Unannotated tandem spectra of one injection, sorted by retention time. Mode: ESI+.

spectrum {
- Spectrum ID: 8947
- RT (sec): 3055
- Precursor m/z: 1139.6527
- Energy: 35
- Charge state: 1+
#Peak m/z  INTENSITY
1010.671  37
1053.619  28
1081.559  1000
1082.559  32
1111.559  29
1121.639  394
}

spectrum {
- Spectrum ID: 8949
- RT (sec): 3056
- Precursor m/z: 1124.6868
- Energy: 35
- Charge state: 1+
#Peak m/z  INTENSITY
994.463  37
995.587  67
1038.607  38
1065.654  456
1066.587  1000
1096.671  40
1105.668  97
1106.650  228
}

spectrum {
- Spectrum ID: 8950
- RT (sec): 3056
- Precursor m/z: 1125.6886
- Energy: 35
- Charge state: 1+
#Peak m/z  INTENSITY
995.481  46
996.649  68
1038.750  20
1039.664  43
1065.757  49
1066.737  572
1067.632  1000
1096.881  23
1097.763  42
1106.715  125
1107.664  271
}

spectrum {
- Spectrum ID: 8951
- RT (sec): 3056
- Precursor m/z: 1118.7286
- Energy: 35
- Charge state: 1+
#Peak m/z  INTENSITY
654.474  322
763.739  439
866.295  458
877.703  299
910.560  379
948.805  258
960.300  331
962.271  251
1000.411  312
1008.653  678
1075.406  282
1089.824  566
1090.438  250
1091.694  1000
}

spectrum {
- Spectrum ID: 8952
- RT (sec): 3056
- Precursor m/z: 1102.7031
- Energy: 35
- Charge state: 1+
#Peak m/z  INTENSITY
485.272  234
486.291  220
607.217  68
608.282  86
647.264  218
648.309  305
665.265  762
666.263  1000
892.378  108
893.108  76
971.606  77
1044.312  318
1083.420  84
1084.644  493
}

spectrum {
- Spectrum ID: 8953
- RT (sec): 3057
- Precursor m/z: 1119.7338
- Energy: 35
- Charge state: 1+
#Peak m/z  INTENSITY
588.366  233
602.383  182
736.306  185
828.538  161
877.984  266
1008.030  325
1008.778  223
1009.750  230
1063.867  147
1075.649  315
1089.805  282
1090.747  208
1091.625  1000
1092.810  280
}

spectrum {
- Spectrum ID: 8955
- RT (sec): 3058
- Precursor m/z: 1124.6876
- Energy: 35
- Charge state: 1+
#Peak m/z  INTENSITY
864.544  25
994.486  42
995.680  70
1038.664  39
1065.639  465
1066.636  1000
1096.718  36
1105.792  154
1106.704  218
}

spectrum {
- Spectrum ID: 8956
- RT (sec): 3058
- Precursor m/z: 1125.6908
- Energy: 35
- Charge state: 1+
#Peak m/z  INTENSITY
864.595  25
865.577  21
899.641  20
995.628  75
996.589  71
1038.640  36
1039.710  33
1065.932  163
1066.652  1000
1067.603  933
1096.597  39
1097.656  36
1106.612  264
1107.652  242
}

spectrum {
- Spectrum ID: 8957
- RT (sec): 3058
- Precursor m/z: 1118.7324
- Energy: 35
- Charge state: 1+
#Peak m/z  INTENSITY
324.301  95
553.371  114
602.406  104
835.062  106
841.722  112
920.897  116
948.694  141
956.644  114
962.558  675
1034.006  188
1074.782  164
1089.719  361
1091.286  1000
1091.937  292
}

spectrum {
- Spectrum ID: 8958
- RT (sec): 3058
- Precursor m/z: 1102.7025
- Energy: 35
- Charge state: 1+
#Peak m/z  INTENSITY
339.039  90
485.265  215
486.222  160
607.294  90
647.242  303
648.401  244
665.212  765
666.308  1000
892.541  144
893.367  57
971.589  83
1044.490  233
1083.773  120
1084.708  410
}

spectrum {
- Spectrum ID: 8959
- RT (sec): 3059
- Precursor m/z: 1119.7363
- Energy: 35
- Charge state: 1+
#Peak m/z  INTENSITY
584.484  276
602.355  247
828.669  303
833.469  225
962.602  1000
1008.931  287
1009.700  217
1047.427  267
1075.785  643
1076.695  254
1089.620  361
1091.664  998
1092.754  823
1102.648  228
}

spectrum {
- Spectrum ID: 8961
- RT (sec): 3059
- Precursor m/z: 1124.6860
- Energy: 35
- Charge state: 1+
#Peak m/z  INTENSITY
994.577  36
995.607  76
1038.632  43
1065.849  455
1066.677  1000
1067.620  27
1095.976  21
1096.783  26
1105.757  81
1106.640  258
}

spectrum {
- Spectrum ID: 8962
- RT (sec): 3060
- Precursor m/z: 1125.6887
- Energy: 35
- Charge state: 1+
#Peak m/z  INTENSITY
864.429  20
995.582  45
996.573  74
1039.602  43
1066.013  107
1066.831  567
1067.689  1000
1097.603  38
1106.593  92
1107.635  320
}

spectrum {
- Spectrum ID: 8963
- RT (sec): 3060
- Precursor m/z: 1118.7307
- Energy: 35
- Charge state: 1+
#Peak m/z  INTENSITY
828.552  209
831.709  201
910.661  313
941.614  176
948.734  210
962.454  307
988.631  199
996.525  150
1008.059  182
1008.841  154
1075.961  302
1089.802  222
1090.809  460
1091.555  1000
}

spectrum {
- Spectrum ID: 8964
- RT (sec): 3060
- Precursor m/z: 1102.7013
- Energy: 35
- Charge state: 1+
#Peak m/z  INTENSITY
339.224  106
485.342  250
486.263  321
608.384  99
647.352  271
648.296  373
665.431  1000
666.438  893
892.397  224
893.450  95
971.477  140
1044.472  181
1083.888  139
1084.711  505
}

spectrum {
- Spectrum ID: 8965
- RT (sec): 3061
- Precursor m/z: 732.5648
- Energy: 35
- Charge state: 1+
#Peak m/z  INTENSITY
453.172  96
454.371  130
520.290  125
552.594  122
570.355  1000
575.494  309
593.235  65
612.404  248
620.329  620
622.215  324
653.448  128
704.482  52
714.340  75
715.100  57
}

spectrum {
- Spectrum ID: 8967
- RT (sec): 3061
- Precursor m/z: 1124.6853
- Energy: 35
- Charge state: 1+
#Peak m/z  INTENSITY
863.589  20
994.575  64
995.582  73
1037.827  32
1038.688  37
1065.672  800
1066.601  1000
1095.572  28
1096.732  41
1105.652  187
1106.618  267
}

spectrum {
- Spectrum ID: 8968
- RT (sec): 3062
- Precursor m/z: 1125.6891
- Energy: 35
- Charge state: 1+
#Peak m/z  INTENSITY
995.089  25
995.805  57
996.643  48
1038.614  39
1039.643  30
1066.598  1000
1067.623  842
1096.661  27
1097.740  37
1106.650  234
1107.666  235
}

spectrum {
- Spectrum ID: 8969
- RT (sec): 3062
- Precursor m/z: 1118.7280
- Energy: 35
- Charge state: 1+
#Peak m/z  INTENSITY
606.436  272
607.863  159
693.066  158
694.137  342
775.543  183
877.475  285
912.473  201
948.499  158
962.803  300
1006.781  206
1008.503  1000
1073.542  160
1075.574  640
1091.749  866
}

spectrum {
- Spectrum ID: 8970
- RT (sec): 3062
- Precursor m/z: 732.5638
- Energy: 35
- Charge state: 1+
#Peak m/z  INTENSITY
453.445  80
454.336  70
519.523  61
552.508  56
570.403  1000
575.437  211
589.439  52
593.359  49
611.213  82
612.475  160
620.323  362
622.247  116
653.293  98
715.156  90
}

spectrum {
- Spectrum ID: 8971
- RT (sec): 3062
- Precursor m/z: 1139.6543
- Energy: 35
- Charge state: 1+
#Peak m/z  INTENSITY
1010.488  42
1053.565  35
1081.559  1000
1082.505  27
1111.662  26
1121.601  395
}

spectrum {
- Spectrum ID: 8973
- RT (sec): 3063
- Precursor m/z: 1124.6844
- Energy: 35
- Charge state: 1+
#Peak m/z  INTENSITY
863.512  23
864.534  26
994.583  42
995.551  64
1037.824  30
1038.673  32
1065.658  611
1066.594  1000
1096.615  32
1105.581  141
1106.588  266
}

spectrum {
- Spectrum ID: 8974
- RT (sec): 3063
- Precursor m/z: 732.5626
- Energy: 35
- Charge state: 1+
#Peak m/z  INTENSITY
453.539  81
454.471  73
551.779  41
552.568  72
570.350  1000
575.402  181
591.695  40
592.825  64
612.192  95
620.440  422
622.445  109
644.181  22
653.300  54
685.605  34
}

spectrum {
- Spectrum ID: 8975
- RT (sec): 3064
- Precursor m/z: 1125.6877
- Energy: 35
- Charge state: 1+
#Peak m/z  INTENSITY
864.547  21
995.616  50
996.557  62
1038.567  23
1039.699  30
1066.601  649
1067.607  1000
1097.613  35
1106.623  130
1107.648  257
}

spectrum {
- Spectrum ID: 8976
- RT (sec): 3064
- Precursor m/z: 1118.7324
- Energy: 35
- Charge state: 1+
#Peak m/z  INTENSITY
587.598  168
674.576  158
749.340  162
768.261  162
890.529  294
915.370  157
962.589  292
994.905  144
1000.634  196
1008.418  412
1075.750  230
1088.733  179
1090.601  234
1091.651  1000
}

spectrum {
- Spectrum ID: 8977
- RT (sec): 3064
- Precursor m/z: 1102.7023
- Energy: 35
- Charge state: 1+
#Peak m/z  INTENSITY
339.204  110
485.207  266
486.194  238
607.184  132
608.221  96
647.330  278
648.244  285
665.227  778
666.353  1000
892.128  155
893.090  141
971.519  111
1044.354  255
1084.583  590
}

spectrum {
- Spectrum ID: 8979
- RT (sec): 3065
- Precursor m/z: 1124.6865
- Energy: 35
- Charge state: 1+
#Peak m/z  INTENSITY
864.482  26
994.633  34
995.616  75
1038.620  39
1065.758  441
1066.611  1000
1067.730  23
1096.658  38
1105.585  59
1106.641  300
}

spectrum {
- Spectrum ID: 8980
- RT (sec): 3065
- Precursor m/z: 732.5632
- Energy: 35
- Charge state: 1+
#Peak m/z  INTENSITY
453.119  24
454.548  25
552.492  115
570.330  1000
575.447  186
589.461  47
593.121  34
612.386  89
620.442  236
622.336  94
653.372  26
685.870  26
714.583  70
715.302  26
}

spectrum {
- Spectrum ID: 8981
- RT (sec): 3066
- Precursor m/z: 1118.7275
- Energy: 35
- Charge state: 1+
#Peak m/z  INTENSITY
392.147  157
588.613  188
592.515  188
762.872  135
764.652  143
875.495  132
948.725  135
962.674  347
1008.195  730
1008.879  222
1075.745  464
1089.744  207
1091.084  408
1091.799  1000
}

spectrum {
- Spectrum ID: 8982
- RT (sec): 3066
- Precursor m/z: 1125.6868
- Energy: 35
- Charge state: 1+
#Peak m/z  INTENSITY
864.485  24
995.647  67
996.670  63
1038.690  37
1039.724  38
1066.062  165
1066.720  1000
1067.621  961
1096.717  46
1097.695  40
1106.627  259
1107.680  264
}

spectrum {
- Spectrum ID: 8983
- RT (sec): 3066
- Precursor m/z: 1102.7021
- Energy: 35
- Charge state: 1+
#Peak m/z  INTENSITY
485.327  200
486.292  223
487.348  67
607.391  71
647.327  257
648.325  350
665.349  758
666.288  1000
892.239  95
893.392  78
971.446  105
1044.469  221
1083.971  118
1084.594  379
}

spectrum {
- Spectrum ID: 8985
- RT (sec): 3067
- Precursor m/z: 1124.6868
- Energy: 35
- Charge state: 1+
#Peak m/z  INTENSITY
863.568  23
994.578  59
995.599  61
1038.597  35
1065.632  712
1066.615  1000
1067.608  22
1095.541  24
1096.617  41
1105.631  168
1106.636  278
}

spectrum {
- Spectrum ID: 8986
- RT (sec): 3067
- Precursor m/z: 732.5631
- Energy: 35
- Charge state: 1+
#Peak m/z  INTENSITY
454.146  29
552.399  97
570.349  1000
574.676  27
575.446  117
612.342  35
620.389  134
622.339  35
653.117  22
714.984  24
}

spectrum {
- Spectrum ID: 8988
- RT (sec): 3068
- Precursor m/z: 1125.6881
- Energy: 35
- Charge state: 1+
#Peak m/z  INTENSITY
865.468  23
995.900  62
996.683  63
1038.549  23
1039.691  43
1066.127  165
1066.856  673
1067.688  1000
1096.828  26
1097.734  37
1106.632  129
1107.650  304
}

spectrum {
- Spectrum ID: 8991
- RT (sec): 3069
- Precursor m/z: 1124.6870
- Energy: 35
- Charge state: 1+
#Peak m/z  INTENSITY
994.570  33
995.679  79
1038.625  37
1065.640  523
1066.604  1000
1095.623  21
1096.718  35
1105.667  109
1106.628  244
}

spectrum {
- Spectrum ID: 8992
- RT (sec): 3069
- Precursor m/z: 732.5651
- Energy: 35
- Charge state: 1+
#Peak m/z  INTENSITY
552.514  131
570.349  1000
575.468  96
593.341  39
612.425  21
620.407  123
622.523  42
714.608  31
}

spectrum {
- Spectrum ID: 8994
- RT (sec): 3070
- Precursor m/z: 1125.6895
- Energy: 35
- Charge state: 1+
#Peak m/z  INTENSITY
864.473  26
899.621  27
900.617  20
995.521  70
996.694  69
1038.469  41
1039.568  43
1066.057  212
1066.792  1000
1067.677  969
1096.582  39
1097.739  54
1106.653  207
1107.683  303
}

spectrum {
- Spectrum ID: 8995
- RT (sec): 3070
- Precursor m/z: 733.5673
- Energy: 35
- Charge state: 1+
#Peak m/z  INTENSITY
451.168  50
553.315  142
570.331  146
571.411  731
576.442  118
593.429  67
594.372  78
599.460  129
612.258  276
621.430  1000
622.447  232
623.132  49
653.430  106
715.596  116
}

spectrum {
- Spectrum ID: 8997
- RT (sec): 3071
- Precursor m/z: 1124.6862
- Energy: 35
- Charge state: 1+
#Peak m/z  INTENSITY
994.534  52
995.569  63
1037.632  21
1038.603  34
1065.581  593
1066.610  1000
1067.604  21
1095.557  21
1096.596  46
1105.634  141
1106.637  276
}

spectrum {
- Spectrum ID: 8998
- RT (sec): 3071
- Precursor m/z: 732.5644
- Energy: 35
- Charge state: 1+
#Peak m/z  INTENSITY
552.515  83
570.448  1000
574.986  23
575.610  90
589.572  23
620.404  111
622.249  34
}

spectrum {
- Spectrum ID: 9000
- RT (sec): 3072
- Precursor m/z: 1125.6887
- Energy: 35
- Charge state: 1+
#Peak m/z  INTENSITY
995.566  72
996.671  59
1038.599  34
1039.622  34
1066.552  1000
1067.608  925
1096.554  36
1097.705  33
1106.589  222
1107.618  219
}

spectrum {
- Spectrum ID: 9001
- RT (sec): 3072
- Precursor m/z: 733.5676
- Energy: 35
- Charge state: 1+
#Peak m/z  INTENSITY
453.289  83
553.502  104
570.331  62
571.505  610
575.273  64
576.523  192
593.402  100
594.382  74
612.322  165
621.353  1000
622.314  108
653.140  59
685.880  81
715.179  45
}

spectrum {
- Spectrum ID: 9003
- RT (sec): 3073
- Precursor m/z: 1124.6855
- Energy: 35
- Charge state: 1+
#Peak m/z  INTENSITY
864.538  24
994.735  39
995.685  67
1038.625  33
1065.783  390
1066.651  1000
1096.635  35
1105.699  67
1106.602  292
}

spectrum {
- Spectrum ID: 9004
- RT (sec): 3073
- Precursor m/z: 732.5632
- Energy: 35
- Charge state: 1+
#Peak m/z  INTENSITY
552.443  94
570.420  1000
575.550  76
620.474  97
622.326  30
714.516  38
}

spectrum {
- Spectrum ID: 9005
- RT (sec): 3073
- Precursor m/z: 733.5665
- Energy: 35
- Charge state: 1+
#Peak m/z  INTENSITY
553.559  58
570.346  223
571.385  720
576.377  43
593.392  30
594.488  61
599.564  28
612.295  54
621.409  1000
622.314  246
623.287  39
653.268  28
697.177  24
715.186  99
}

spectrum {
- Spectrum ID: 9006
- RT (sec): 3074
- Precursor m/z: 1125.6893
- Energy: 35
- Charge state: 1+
#Peak m/z  INTENSITY
995.589  52
996.613  74
1039.673  37
1066.577  528
1067.621  1000
1096.676  25
1097.743  47
1106.653  105
1107.649  283
}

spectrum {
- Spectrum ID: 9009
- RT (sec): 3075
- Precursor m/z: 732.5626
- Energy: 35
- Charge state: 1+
#Peak m/z  INTENSITY
552.394  134
569.812  48
570.447  1000
575.493  73
612.228  22
620.506  90
714.296  38
}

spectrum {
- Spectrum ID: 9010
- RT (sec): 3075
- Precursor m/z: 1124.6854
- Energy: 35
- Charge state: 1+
#Peak m/z  INTENSITY
994.612  47
995.584  68
1038.670  41
1065.611  526
1066.612  1000
1067.617  21
1096.682  34
1105.664  116
1106.643  263
}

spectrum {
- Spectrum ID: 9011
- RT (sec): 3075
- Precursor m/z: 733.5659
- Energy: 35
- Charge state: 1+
#Peak m/z  INTENSITY
451.357  49
553.387  87
570.254  94
571.368  771
576.418  155
593.367  94
599.252  119
612.167  172
621.412  1000
622.440  68
626.267  77
684.568  50
715.692  67
716.723  44
}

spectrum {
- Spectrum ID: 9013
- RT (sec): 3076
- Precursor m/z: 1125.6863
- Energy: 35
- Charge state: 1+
#Peak m/z  INTENSITY
995.569  40
996.558  73
1038.685  22
1039.656  35
1065.904  49
1066.626  484
1067.611  1000
1097.707  35
1106.553  106
1107.624  285
}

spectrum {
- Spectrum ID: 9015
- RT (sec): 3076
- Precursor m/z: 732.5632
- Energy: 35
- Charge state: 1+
#Peak m/z  INTENSITY
552.381  89
570.434  1000
574.933  23
575.675  68
620.486  69
714.445  22
}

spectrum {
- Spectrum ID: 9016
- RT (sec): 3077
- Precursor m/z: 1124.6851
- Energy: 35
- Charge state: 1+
#Peak m/z  INTENSITY
994.555  48
995.655  68
1037.669  23
1038.622  35
1065.600  654
1066.598  1000
1095.659  25
1096.573  42
1105.617  167
1106.617  255
}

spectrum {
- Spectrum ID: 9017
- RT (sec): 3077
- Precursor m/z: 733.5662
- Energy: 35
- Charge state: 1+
#Peak m/z  INTENSITY
473.499  43
553.484  103
570.346  156
571.346  757
576.572  102
593.329  76
599.350  137
612.231  137
621.445  1000
622.383  70
623.337  98
627.246  51
653.198  48
715.308  38
}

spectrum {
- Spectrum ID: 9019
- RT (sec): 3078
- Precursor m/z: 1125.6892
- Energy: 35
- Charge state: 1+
#Peak m/z  INTENSITY
864.507  32
995.563  81
996.653  55
1038.504  28
1039.771  32
1066.589  980
1067.637  1000
1096.844  33
1097.811  28
1106.683  216
1107.655  272
}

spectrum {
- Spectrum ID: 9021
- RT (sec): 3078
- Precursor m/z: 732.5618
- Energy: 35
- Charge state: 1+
#Peak m/z  INTENSITY
552.525  117
570.364  1000
574.880  22
575.551  69
589.648  32
612.332  32
620.454  111
714.465  32
}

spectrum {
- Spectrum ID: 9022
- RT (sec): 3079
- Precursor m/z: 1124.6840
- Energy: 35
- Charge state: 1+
#Peak m/z  INTENSITY
994.599  75
995.634  77
1037.635  36
1038.683  41
1065.689  954
1066.645  1000
1095.566  33
1096.654  40
1105.664  212
1106.658  245
}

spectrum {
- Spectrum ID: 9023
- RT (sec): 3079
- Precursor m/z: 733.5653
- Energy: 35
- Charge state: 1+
#Peak m/z  INTENSITY
553.481  36
570.467  104
571.428  610
575.957  63
576.600  59
593.423  72
599.474  73
612.329  123
621.498  1000
622.260  52
623.226  63
687.795  38
712.979  42
715.588  55
}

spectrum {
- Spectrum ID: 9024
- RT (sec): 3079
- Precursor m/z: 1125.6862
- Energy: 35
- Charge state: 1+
#Peak m/z  INTENSITY
864.616  21
995.764  65
996.670  62
1038.654  28
1039.621  29
1066.570  895
1067.591  1000
1096.612  30
1097.600  43
1106.624  191
1107.647  272
}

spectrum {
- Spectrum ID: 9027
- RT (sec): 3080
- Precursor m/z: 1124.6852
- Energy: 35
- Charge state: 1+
#Peak m/z  INTENSITY
863.544  26
994.607  68
995.604  55
1037.660  36
1038.641  34
1065.688  919
1066.627  1000
1095.668  39
1096.659  37
1105.635  212
1106.637  255
}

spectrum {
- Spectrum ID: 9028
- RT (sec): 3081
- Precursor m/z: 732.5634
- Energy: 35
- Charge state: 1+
#Peak m/z  INTENSITY
552.424  96
570.437  1000
575.421  68
612.350  20
619.488  33
620.458  109
}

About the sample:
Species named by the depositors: Brassica oleracea var. capitata
MS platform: LTQ-FT (Thermo Fisher Scientific)
Run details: organism: Brassica oleracea var. capitata; cultivar: K7-705; tissue: leaf
Dataset: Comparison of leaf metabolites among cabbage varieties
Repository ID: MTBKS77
